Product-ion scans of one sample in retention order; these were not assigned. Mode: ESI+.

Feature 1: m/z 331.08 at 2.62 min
peak_mz|Relative intensity (%)
126.918|10
208.149|7
251.265|9
253.139|12
255.100|8
263.011|7
269.259|8
270.062|6
271.046|16
273.219|13
274.210|12
275.235|10
282.260|7
283.330|7
285.224|29
286.252|5
287.022|24
288.120|17
289.033|8
293.094|25
295.040|100
295.840|6
299.087|8
301.079|14
302.077|14
303.138|31
305.041|8
311.124|8
312.323|21
313.177|92
314.347|6
316.043|10
317.169|7
321.047|13
322.088|16
322.998|7

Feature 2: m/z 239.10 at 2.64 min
peak_mz|Relative intensity (%)
81.003|2
84.926|79
89.068|2
111.128|2
133.071|7
136.010|5
136.926|1
143.046|19
155.087|6
161.122|2
167.070|5
169.185|2
177.032|4
179.141|20
182.102|2
183.162|4
185.088|5
191.165|3
193.108|60
194.230|1
195.131|31
198.938|2
201.028|2
202.141|4
203.152|57
207.131|3
208.770|8
211.031|38
213.091|2
216.190|2
217.043|3
221.021|100
222.127|9
229.097|2
230.097|15
230.984|3

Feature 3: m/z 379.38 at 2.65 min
peak_mz|Relative intensity (%)
209.912|5
221.089|4
223.026|26
224.010|9
228.033|3
238.064|3
240.943|11
241.962|3
256.981|8
258.949|3
264.178|5
265.120|4
266.239|3
269.244|3
279.179|4
280.959|8
283.149|4
288.939|4
305.052|5
311.180|5
313.237|3
315.323|9
319.172|9
320.997|12
331.244|3
333.199|10
334.379|3
335.192|16
340.948|8
343.152|100
347.253|12
350.430|5
351.200|6
359.144|3
361.114|33
362.330|3

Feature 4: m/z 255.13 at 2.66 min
peak_mz|Relative intensity (%)
84.934|4
86.056|5
110.138|1
132.128|4
142.111|2
156.144|2
159.023|11
164.944|1
173.111|2
181.192|2
191.073|1
193.127|1
195.203|15
196.219|14
197.002|4
209.098|16
211.263|4
212.763|1
217.109|2
218.971|100
221.180|2
223.192|5
224.257|2
225.273|1
227.157|12
229.191|1
232.969|8
233.754|6
235.113|1
237.219|30
238.255|12
240.038|3
241.169|3
244.881|1

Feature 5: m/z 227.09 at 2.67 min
peak_mz|Relative intensity (%)
85.986|17
95.065|4
119.096|11
131.063|4
135.018|3
136.170|5
143.064|9
153.065|3
155.011|5
157.139|3
159.036|4
160.110|4
161.005|5
164.099|3
164.968|10
168.951|6
171.173|8
179.069|13
181.128|25
183.103|20
184.183|6
185.095|7
188.931|10
191.123|40
195.895|4
197.082|11
198.130|5
199.070|61
201.073|4
205.223|2
205.839|2
209.064|100
210.184|27
212.210|6
217.888|19
219.046|4

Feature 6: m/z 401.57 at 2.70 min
peak_mz|Relative intensity (%)
163.166|6
279.289|100
285.128|6
287.177|6
295.180|14
297.051|39
305.002|17
309.362|7
313.024|6
313.809|7
315.031|14
319.321|21
321.368|8
337.252|6
339.422|11
340.944|10
343.086|17
345.172|8
353.421|17
354.964|18
357.241|15
363.013|25
365.066|55
369.219|9
371.043|12
373.052|20
378.127|6
380.952|8
382.751|18
383.372|64
384.377|8
385.091|8
387.243|33
387.991|11
391.708|14
392.471|19

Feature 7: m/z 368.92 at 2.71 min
peak_mz|Relative intensity (%)
227.161|7
236.107|20
288.263|12
293.939|7
295.150|9
297.134|8
305.290|8
308.327|8
309.122|16
310.033|8
311.179|48
312.202|13
313.130|10
315.321|8
320.206|10
321.205|11
322.252|29
323.211|13
324.286|10
325.257|19
327.319|10
329.030|19
331.088|7
332.154|20
333.312|32
338.224|10
339.101|9
340.127|19
341.099|14
343.078|11
350.219|100
351.139|60
353.198|9
354.309|8
359.081|9
359.830|12

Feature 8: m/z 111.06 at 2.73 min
peak_mz|Relative intensity (%)
58.978|2
61.063|1
67.887|2
68.986|4
74.979|2
79.966|8
80.964|1
83.067|5
84.059|9
89.019|7
92.882|63
98.100|1
102.045|100

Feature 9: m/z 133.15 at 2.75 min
peak_mz|Relative intensity (%)
52.986|2
57.049|5
74.929|2
76.924|55
79.083|4
83.933|4
86.005|13
87.098|97
88.041|3
88.954|6
91.041|25
91.930|2
97.081|2
103.071|5
103.998|10
105.006|100
106.090|9
110.089|2
111.021|25
115.073|40
116.133|6
118.077|6
119.057|7
124.035|58
127.059|3
128.097|4

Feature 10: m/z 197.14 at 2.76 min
peak_mz|Relative intensity (%)
56.971|1
80.887|8
84.865|2
97.015|1
125.019|1
138.126|1
140.974|1
151.140|9
152.980|11
154.185|2
155.090|4
161.007|100
167.185|3
169.109|46
175.861|1
178.920|24
182.046|2
186.982|2
187.977|3

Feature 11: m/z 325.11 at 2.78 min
peak_mz|Relative intensity (%)
179.124|13
180.201|5
194.139|7
197.180|10
205.119|15
207.154|14
208.128|6
211.198|5
212.260|6
214.807|6
221.241|6
233.271|5
242.241|5
248.240|6
250.215|10
251.212|8
265.328|8
267.256|11
268.266|5
274.342|9
276.261|6
279.030|55
281.167|16
287.081|33
288.087|5
289.070|100
292.316|5
293.228|6
294.305|7
296.306|14
297.231|15
302.340|6
306.278|72
307.157|66
308.284|8
316.214|21

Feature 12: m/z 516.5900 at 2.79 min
peak_mz|Relative intensity (%)
306.338|2
326.994|2
329.317|3
340.364|5
352.294|7
367.421|3
368.403|4
388.448|4
393.458|3
396.258|16
397.360|5
415.423|4
416.327|4
417.309|2
434.860|3
437.814|3
443.988|4
445.501|3
459.276|3
460.240|4
467.377|2
471.452|4
472.275|4
473.302|3
479.428|5
480.357|9
481.582|3
483.483|4
487.400|100
488.518|53
497.320|8
497.956|3
498.572|11
499.690|4
506.803|3
507.517|2

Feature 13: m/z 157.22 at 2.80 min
peak_mz|Relative intensity (%)
56.967|5
85.026|9
86.892|2
99.040|4
101.037|3
102.039|2
103.061|2
109.966|1
110.987|13
112.130|3
113.118|8
115.062|6
121.136|4
128.992|49
130.052|100
131.001|5
138.895|59
141.095|2
142.092|6
144.044|2
147.860|50
151.093|5
152.006|2

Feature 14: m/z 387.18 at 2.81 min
peak_mz|Relative intensity (%)
259.202|20
265.188|33
267.173|13
272.253|12
273.269|11
279.215|23
283.200|10
288.203|10
295.270|100
299.154|10
306.964|11
311.251|10
313.082|41
324.384|19
325.378|16
326.185|16
326.983|22
328.030|12
329.030|37
331.136|13
340.305|14
341.227|60
342.401|14
343.255|23
348.342|20
349.214|36
351.207|89
355.384|10
358.293|13
359.113|17
364.283|13
368.398|90
369.303|85
372.833|11
377.695|46
378.760|33

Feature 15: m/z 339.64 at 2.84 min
peak_mz|Relative intensity (%)
185.206|3
222.924|4
226.196|10
239.160|4
255.199|5
260.071|4
265.211|10
267.182|8
269.325|6
275.081|7
277.129|5
279.184|19
280.275|6
281.082|13
282.185|6
283.212|7
291.267|5
293.086|20
295.224|54
296.159|8
297.154|10
301.144|41
303.010|76
303.850|4
305.915|3
307.252|20
308.927|10
310.347|5
311.246|36
311.993|6
313.071|6
317.098|7
321.189|100
324.816|5
330.007|4
335.013|3

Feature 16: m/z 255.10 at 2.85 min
peak_mz|Relative intensity (%)
84.941|2
86.087|1
132.141|2
142.138|1
156.182|2
158.942|10
182.816|1
194.161|9
195.241|14
196.201|8
196.996|7
199.069|1
209.100|8
211.164|3
212.157|1
213.187|1
218.946|100
223.026|2
225.151|1
227.180|5
237.110|21
238.205|6
239.254|2
240.206|2
241.272|1
246.032|5

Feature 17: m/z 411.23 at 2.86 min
peak_mz|Relative intensity (%)
262.876|6
272.093|7
276.940|7
279.208|15
289.181|21
290.194|11
294.707|10
303.354|8
305.073|13
307.294|19
317.232|7
325.070|15
337.292|11
349.209|11
351.120|20
353.053|45
355.400|9
363.215|20
365.196|28
367.187|85
368.250|11
373.195|18
375.193|34
378.454|6
380.422|10
382.394|18
383.166|11
388.663|9
389.970|8
391.074|11
392.250|25
393.113|100
394.100|12
401.226|6
402.273|12
402.913|7

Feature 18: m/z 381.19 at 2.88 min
peak_mz|Relative intensity (%)
156.174|5
223.048|7
224.194|6
249.145|7
259.048|11
266.247|5
268.306|5
269.122|14
281.096|6
283.284|6
289.275|6
301.186|5
307.205|8
313.238|5
316.265|7
319.301|10
320.742|10
321.387|5
323.172|16
325.092|5
333.160|9
334.356|13
335.079|24
336.250|8
337.232|46
343.155|68
344.165|32
345.089|71
349.172|25
351.397|7
352.361|11
353.233|11
362.283|100
363.285|59
367.173|5
372.432|8

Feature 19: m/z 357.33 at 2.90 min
peak_mz|Relative intensity (%)
221.182|9
242.239|14
243.185|15
249.098|8
251.029|8
252.774|23
261.002|13
263.083|20
266.184|23
275.024|20
276.100|7
277.196|45
285.123|8
288.944|13
295.020|18
297.028|9
299.014|33
300.059|9
301.170|14
309.066|8
311.238|69
313.148|100
318.383|8
319.201|15
321.081|62
327.012|22
329.019|28
330.286|9
331.010|40
335.384|20
337.057|12
339.160|98
340.033|12
342.066|7
343.182|33
347.722|40

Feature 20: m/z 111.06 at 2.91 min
peak_mz|Relative intensity (%)
58.995|1
60.893|3
68.049|2
69.009|6
70.022|2
74.906|3
78.930|9
79.969|5
83.038|20
84.010|6
89.076|5
89.961|2
92.910|77
98.040|5
98.955|1
102.006|100
104.065|2

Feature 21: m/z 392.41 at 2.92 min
peak_mz|Relative intensity (%)
114.042|21
190.121|3
261.196|7
262.293|3
278.236|53
312.192|4
327.906|3
330.122|9
332.196|37
333.275|18
334.374|3
335.229|6
336.324|8
340.293|4
346.157|8
347.301|11
348.303|9
350.352|16
354.126|9
355.327|8
356.215|14
357.214|5
358.275|29
359.439|4
360.308|6
361.440|7
363.270|4
364.327|73
369.417|7
370.432|4
373.326|15
374.163|27
375.213|100
376.412|4
377.431|9
382.655|38

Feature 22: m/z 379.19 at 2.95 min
peak_mz|Relative intensity (%)
210.121|31
223.009|100
224.125|33
227.972|8
236.948|14
238.120|13
240.979|51
242.005|11
244.183|7
251.197|8
255.021|8
255.977|9
257.073|7
258.949|14
265.161|14
297.094|7
305.276|7
309.286|12
310.241|19
315.265|36
319.094|12
320.399|12
321.216|17
330.920|9
333.312|21
334.210|9
335.164|14
340.992|8
343.159|38
349.090|7
349.917|7
351.019|19
360.372|45
361.213|38
369.687|8
370.450|8

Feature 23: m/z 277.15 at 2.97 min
peak_mz|Relative intensity (%)
177.146|2
179.170|3
181.054|2
185.239|2
201.237|2
203.183|3
204.861|4
209.146|4
211.217|2
213.201|3
214.927|5
216.932|3
219.066|24
220.076|6
221.147|8
223.075|2
229.122|3
231.119|8
233.066|13
235.290|6
239.282|5
241.007|100
245.147|5
246.993|4
249.240|10
250.907|2
253.082|3
254.917|7
258.986|42
260.049|2
261.294|4
262.301|3
263.228|2
268.223|3
269.007|2
273.248|4

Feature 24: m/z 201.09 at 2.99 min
peak_mz|Relative intensity (%)
61.032|2
68.991|2
70.951|2
81.004|32
82.901|9
85.036|4
86.122|3
86.936|2
87.974|2
97.098|2
98.947|5
103.039|2
125.158|12
126.938|6
129.093|9
133.053|5
138.885|4
142.081|2
142.974|5
144.972|19
146.028|5
155.071|42
156.989|46
163.042|24
164.956|62
166.000|5
168.956|11
171.035|16
173.006|43
175.144|3
183.042|100
184.202|4
187.165|3
188.957|6
190.100|8
191.959|12

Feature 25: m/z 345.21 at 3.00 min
peak_mz|Relative intensity (%)
176.943|4
200.239|9
213.153|5
221.003|8
253.207|21
254.211|4
271.063|9
272.248|4
273.197|7
281.057|5
282.966|7
285.239|6
287.162|17
288.060|100
289.152|33
291.187|5
296.952|8
299.074|89
300.016|8
301.184|13
303.281|6
305.933|9
307.147|23
309.180|55
312.992|8
313.900|4
315.112|7
317.179|30
325.179|8
327.136|97
328.210|15
329.217|5
332.166|4
335.025|4
336.209|8
337.052|4

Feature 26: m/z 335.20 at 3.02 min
peak_mz|Relative intensity (%)
209.169|11
213.192|7
215.093|10
221.061|9
223.209|7
227.078|7
230.976|6
237.209|11
243.155|8
253.219|10
255.240|9
261.308|6
263.023|8
271.277|11
273.085|10
274.994|9
277.067|13
279.212|9
283.274|9
289.195|31
291.186|62
293.274|12
297.179|11
299.098|53
303.220|10
305.287|14
307.021|28
309.043|12
315.002|9
316.046|9
317.159|100
318.034|6
319.232|6
320.322|6
326.366|9
331.324|29

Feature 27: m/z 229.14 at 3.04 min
peak_mz|Relative intensity (%)
69.946|7
86.064|2
89.060|1
114.074|1
116.025|34
125.070|1
149.088|1
151.091|6
155.101|4
155.995|2
157.077|2
166.213|1
167.054|12
169.176|3
171.145|3
173.028|4
181.029|13
183.019|24
185.010|14
185.811|1
187.200|5
188.212|1
191.077|7
192.989|100
197.167|2
199.176|8
201.173|12
203.092|3
209.090|1
211.016|88
212.216|4
214.253|2
217.046|2
218.767|1
220.028|4
221.083|1

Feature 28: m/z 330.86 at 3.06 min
peak_mz|Relative intensity (%)
126.923|12
208.156|13
237.088|13
251.116|8
257.114|7
259.152|9
267.005|7
268.180|7
271.069|17
272.051|10
273.028|19
274.156|18
275.193|15
283.211|11
284.174|21
285.120|38
286.320|13
287.223|29
288.152|26
289.169|8
292.117|9
293.018|26
294.122|20
295.055|100
299.266|8
300.206|11
301.069|15
302.170|19
303.097|36
305.102|9
312.377|58
313.157|81
314.221|9
316.161|12
321.013|13
322.232|15

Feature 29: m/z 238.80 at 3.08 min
peak_mz|Relative intensity (%)
108.952|2
127.069|2
143.073|21
149.042|2
151.026|2
154.964|7
161.076|2
165.130|3
166.114|2
167.106|8
177.031|6
179.044|19
181.137|3
182.130|3
183.178|2
185.106|3
191.052|5
192.054|4
193.052|62
194.127|3
195.204|29
196.207|2
197.055|2
200.977|2
201.806|3
203.011|49
207.036|3
209.169|8
211.083|40
213.072|2
219.121|2
220.960|100
222.074|2
223.185|2
224.229|2
230.235|12

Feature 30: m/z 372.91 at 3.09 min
peak_mz|Relative intensity (%)
245.082|6
251.173|12
256.149|6
259.200|6
269.287|9
281.295|8
283.301|14
293.212|7
298.258|8
299.109|6
305.173|9
310.308|8
311.310|10
313.014|13
315.153|32
316.140|17
317.218|11
325.238|6
326.227|11
327.226|15
328.229|11
329.270|14
335.127|19
337.046|100
337.848|7
341.180|8
343.273|7
344.349|10
345.328|14
354.367|36
355.289|38
356.317|7
358.430|6
363.138|15
363.773|12
364.448|12

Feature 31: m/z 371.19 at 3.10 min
peak_mz|Relative intensity (%)
251.201|15
257.243|8
259.222|9
279.310|44
280.328|16
283.239|11
285.218|9
291.201|11
296.233|15
297.242|23
298.106|10
299.234|11
302.709|11
309.275|15
310.053|9
311.082|25
313.194|23
314.102|11
315.195|20
323.166|10
324.351|20
325.266|28
326.387|27
327.251|29
328.245|9
329.142|14
333.109|16
335.104|58
338.228|8
341.131|17
342.307|15
343.088|25
352.216|100
353.118|89
356.365|10
368.663|8

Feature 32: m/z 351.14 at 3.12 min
peak_mz|Relative intensity (%)
147.189|7
210.121|19
223.055|100
224.016|46
228.111|6
237.090|7
238.103|15
240.948|32
241.968|21
243.176|6
254.956|7
256.047|6
259.059|10
269.248|13
271.197|52
277.995|7
279.199|6
283.017|6
287.124|39
288.175|7
288.899|28
293.111|12
303.140|10
304.278|6
305.076|33
306.158|12
307.179|14
313.018|11
315.261|18
321.830|7
323.276|6
332.317|18
333.227|54
341.108|14
341.845|7
347.282|6

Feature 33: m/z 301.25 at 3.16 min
peak_mz|Relative intensity (%)
147.142|6
166.084|7
171.098|6
175.200|5
188.193|8
204.097|5
205.000|11
207.118|7
213.139|10
221.048|12
226.186|10
227.123|24
228.110|9
238.941|7
240.154|13
241.165|5
242.908|13
244.226|8
245.141|22
247.240|5
253.117|8
255.203|44
257.280|15
258.326|6
263.136|35
265.222|78
269.316|23
270.840|10
273.220|56
281.912|8
283.080|100
284.145|22
285.130|5
287.017|14
292.205|15
293.012|6

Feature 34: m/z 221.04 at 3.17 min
peak_mz|Relative intensity (%)
72.986|6
99.042|5
111.121|1
125.111|2
131.059|1
137.046|2
149.116|2
153.026|1
155.067|8
156.872|1
158.913|32
161.092|100
165.070|5
167.111|3
168.968|1
173.067|9
175.071|15
177.102|11
178.863|17
182.947|5
185.145|18
189.038|5
191.007|8
193.122|15
194.079|1
195.216|1
197.025|1
200.176|2
201.133|2
202.950|17
203.960|1
205.209|5
207.120|2
207.755|1
212.174|2

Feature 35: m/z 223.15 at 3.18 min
peak_mz|Relative intensity (%)
84.881|2
111.050|2
123.131|1
131.174|2
135.069|9
137.128|2
145.023|1
149.144|1
151.023|11
153.186|2
155.107|1
159.183|1
161.095|9
163.158|2
165.013|2
165.991|3
167.029|7
169.001|2
175.107|1
177.110|25
179.069|94
181.100|4
185.065|2
186.975|5
191.056|3
193.104|9
195.158|100
197.087|4
199.234|2
202.939|1
205.064|33
207.116|3
208.170|3
211.131|1
213.011|20
214.168|4

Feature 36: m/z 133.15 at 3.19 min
peak_mz|Relative intensity (%)
57.069|3
74.896|3
76.958|71
79.049|4
84.954|5
87.007|31
89.087|4
96.032|2
96.860|6
101.985|27
103.033|8
103.974|3
105.011|80
106.137|6
109.133|8
110.140|3
111.011|25
111.960|2
114.082|2
115.093|32
115.971|5
116.876|17
118.014|13
122.029|7
124.018|100
127.074|2
128.167|2
133.153|7

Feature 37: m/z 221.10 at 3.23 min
peak_mz|Relative intensity (%)
73.095|2
85.015|1
99.019|3
131.079|1
139.135|2
143.113|2
145.085|1
147.060|2
149.146|2
151.020|1
155.030|6
158.935|40
161.024|100
163.134|2
165.124|6
167.002|4
173.090|7
175.033|32
176.196|4
177.123|12
179.151|13
183.108|6
185.042|15
189.090|3
191.123|9
193.228|11
195.138|2
201.046|3
203.157|23
204.235|5
206.202|2
207.077|3
211.181|3
212.252|3

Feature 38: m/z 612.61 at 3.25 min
peak_mz|Relative intensity (%)
431.415|44
432.502|14
442.268|1
447.479|2
449.442|80
450.469|19
554.220|2
562.492|54
563.526|19
576.479|4
580.513|100
581.513|33
593.559|7
594.550|3

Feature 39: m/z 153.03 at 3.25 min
peak_mz|Relative intensity (%)
56.961|10
71.063|1
76.956|1
80.948|9
83.046|1
93.082|5
97.033|6
98.975|2
107.105|9
109.066|19
110.020|5
111.000|16
114.998|21
117.046|5
121.075|5
122.991|6
124.163|4
125.050|43
127.014|2
131.019|5
132.969|7
135.026|100
135.949|55
138.153|2
139.126|2
140.903|4
142.999|2
143.871|17
148.862|1

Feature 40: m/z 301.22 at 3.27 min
peak_mz|Relative intensity (%)
166.159|6
173.058|5
175.198|5
184.109|11
188.242|4
195.058|8
197.084|6
205.211|11
207.012|5
211.029|5
213.086|16
215.074|8
217.126|4
221.202|6
227.249|30
231.235|8
241.234|7
245.022|25
253.007|9
255.293|35
257.310|13
258.261|8
259.247|5
260.990|5
263.173|4
265.198|55
269.173|18
273.298|38
278.942|5
281.928|8
283.093|100
284.229|17
287.785|7
292.090|14
292.831|7

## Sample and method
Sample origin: Pseudoalteromonas sp. OT59 and Penicillium citrinum
MS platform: LTQ FT
This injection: extract: n-butanol; treatment: co-culture
Study: Interaction between Pseudoalteromonas sp OT59 and Penicillium citrinum
MassIVE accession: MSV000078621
